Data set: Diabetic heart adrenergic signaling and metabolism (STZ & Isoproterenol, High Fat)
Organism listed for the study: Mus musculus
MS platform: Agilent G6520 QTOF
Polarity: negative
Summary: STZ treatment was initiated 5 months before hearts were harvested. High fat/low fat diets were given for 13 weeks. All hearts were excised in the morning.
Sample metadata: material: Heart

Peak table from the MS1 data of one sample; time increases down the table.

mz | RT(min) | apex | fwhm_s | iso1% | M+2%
405.160 | 15.47 | 9.2e2 | 44 | - | -
403.002 | 15.47 | 8.0e2 | 36 | - | -
161.843 | 15.48 | 1.5e3 | 168 | - | -
465.268 | 15.48 | 7.0e2 | 12 | - | -
271.101 | 15.48 | 7.0e2 | 21 | - | -
446.248 | 15.50 | 8.9e2 | 7 | - | -
637.345 | 15.50 | 8.4e2 | 8 | - | -
341.033 | 15.50 | 7.6e2 | 48 | - | -
519.273 | 15.50 | 6.9e2 | 21 | - | -
365.226 | 15.52 | 9.4e2 | 9 | - | -
474.273 | 15.52 | 9.3e2 | 19 | - | -
197.808 | 15.52 | 8.6e2 | 6 | - | -
661.373 | 15.52 | 7.9e2 | 82 | - | -
530.319 | 15.53 | 1.1e3 | 7 | - | -
297.823 | 15.53 | 1.0e3 | 36 | - | -
472.251 | 15.53 | 9.8e2 | 15 | - | -
419.276 | 15.53 | 9.7e2 | 9 | - | -
263.009 | 15.55 | 1.2e3 | 8 | - | -
477.278 | 15.55 | 1.2e3 | 13 | - | -
527.283 | 15.55 | 7.3e2 | 20 | - | -
617.348 | 15.57 | 1.4e3 | 47 | - | -
504.294 | 15.57 | 1.0e3 | 10 | - | -
316.064 | 15.57 | 8.7e2 | 17 | - | -
516.301 | 15.57 | 7.9e2 | 13 | - | -
168.841 | 15.57 | 7.0e2 | 12 | - | -
233.046 | 15.58 | 1.2e3 | 20 | - | -
464.281 | 15.60 | 9.9e2 | 30 | - | -
443.136 | 15.60 | 9.8e2 | 13 | - | -
195.909 | 15.60 | 8.1e2 | 68 | - | -
255.237 | 15.60 | 8.1e2 | 6 | - | -
442.139 | 15.60 | 8.0e2 | 23 | - | -
274.883 | 15.62 | 9.8e2 | 41 | - | -
211.080 | 15.63 | 1.3e3 | 93 | - | -
491.269 | 15.63 | 1.3e3 | 44 | - | -
329.095 | 15.63 | 9.8e2 | 73 | - | -
671.335 | 15.63 | 9.1e2 | 67 | - | -
221.843 | 15.63 | 6.9e2 | 6 | - | -
693.972 | 15.63 | 6.9e2 | 71 | - | -
476.331 | 15.65 | 1.4e3 | 50 | - | -
263.005 | 15.65 | 1.1e3 | 8 | - | -
450.308 | 15.65 | 1.0e3 | 5 | - | -
402.141 | 15.67 | 7.4e2 | 40 | - | -
462.270 | 15.68 | 1.5e3 | 18 | - | -
505.277 | 15.68 | 1.1e3 | 25 | - | -
465.260 | 15.68 | 8.0e2 | 12 | - | -
318.149 | 15.68 | 7.5e2 | 15 | - | -
444.243 | 15.70 | 1.4e3 | 39 | - | -
336.901 | 15.70 | 1.3e3 | 151 | - | -
502.265 | 15.70 | 9.0e2 | 22 | - | -
257.926 | 15.70 | 8.2e2 | 11 | - | -
637.340 | 15.70 | 8.1e2 | 10 | - | -
673.362 | 15.72 | 1.3e3 | 118 | - | -
531.298 | 15.72 | 8.6e2 | 30 | - | -
177.037 | 15.72 | 8.0e2 | 8 | - | -
259.921 | 15.72 | 7.9e2 | 8 | - | -
390.130 | 15.72 | 7.4e2 | 17 | - | -
418.245 | 15.73 | 8.3e2 | 10 | - | -
448.270 | 15.75 | 9.7e2 | 12 | - | -
329.095 | 15.75 | 8.6e2 | 31 | - | -
283.264 | 15.75 | 8.4e2 | 7 | - | -
446.245 | 15.77 | 1.0e3 | 10 | - | -
404.235 | 15.77 | 9.3e2 | 9 | - | -
365.231 | 15.77 | 8.7e2 | 14 | - | -
317.096 | 15.77 | 8.6e2 | 27 | - | -
196.996 | 15.77 | 7.8e2 | 29 | - | -
326.027 | 15.80 | 1.3e3 | 19 | - | -
532.321 | 15.80 | 7.5e2 | 10 | - | -
159.847 | 15.82 | 1.2e3 | 83 | - | -
116.963 | 15.82 | 1.1e3 | 22 | - | -
477.287 | 15.82 | 1.1e3 | 8 | - | -
504.293 | 15.82 | 1.1e3 | 12 | - | -
418.238 | 15.82 | 1.0e3 | 37 | - | -
485.267 | 15.82 | 8.3e2 | 75 | - | -
235.928 | 15.82 | 7.3e2 | 5 | - | -
141.016 | 15.82 | 7.1e2 | 13 | - | -
513.295 | 15.83 | 1.2e3 | 34 | - | -
294.894 | 15.83 | 8.8e2 | 27 | - | -
405.166 | 15.83 | 8.6e2 | 11 | - | -
177.043 | 15.83 | 7.4e2 | 7 | - | -
450.308 | 15.85 | 1.4e3 | 12 | - | -
278.157 | 15.85 | 1.0e3 | 47 | - | -
197.809 | 15.85 | 8.3e2 | 48 | - | -
409.279 | 15.87 | 6.9e2 | 12 | - | -
259.981 | 15.88 | 7.4e2 | 32 | - | -
263.009 | 15.90 | 1.0e3 | 15 | - | -
168.838 | 15.90 | 6.9e2 | 37 | - | -
490.296 | 15.91 | 1.1e3 | 10 | - | -
297.825 | 15.91 | 1.0e3 | 33 | - | -
253.016 | 15.91 | 1.0e3 | 10 | - | -
474.264 | 15.91 | 7.2e2 | 17 | - | -
365.226 | 15.93 | 8.9e2 | 9 | - | -
304.174 | 15.93 | 7.1e2 | 10 | - | -
270.906 | 15.95 | 1.2e3 | 18 | - | -
274.884 | 15.95 | 1.2e3 | 12 | - | -
505.286 | 15.95 | 1.1e3 | 21 | - | -
257.927 | 15.95 | 1.0e3 | 44 | - | -
465.254 | 15.95 | 8.8e2 | 15 | - | -
443.133 | 15.95 | 7.5e2 | 14 | - | -
293.893 | 15.96 | 1.2e3 | 57 | - | -
365.230 | 15.96 | 8.7e2 | 8 | - | -
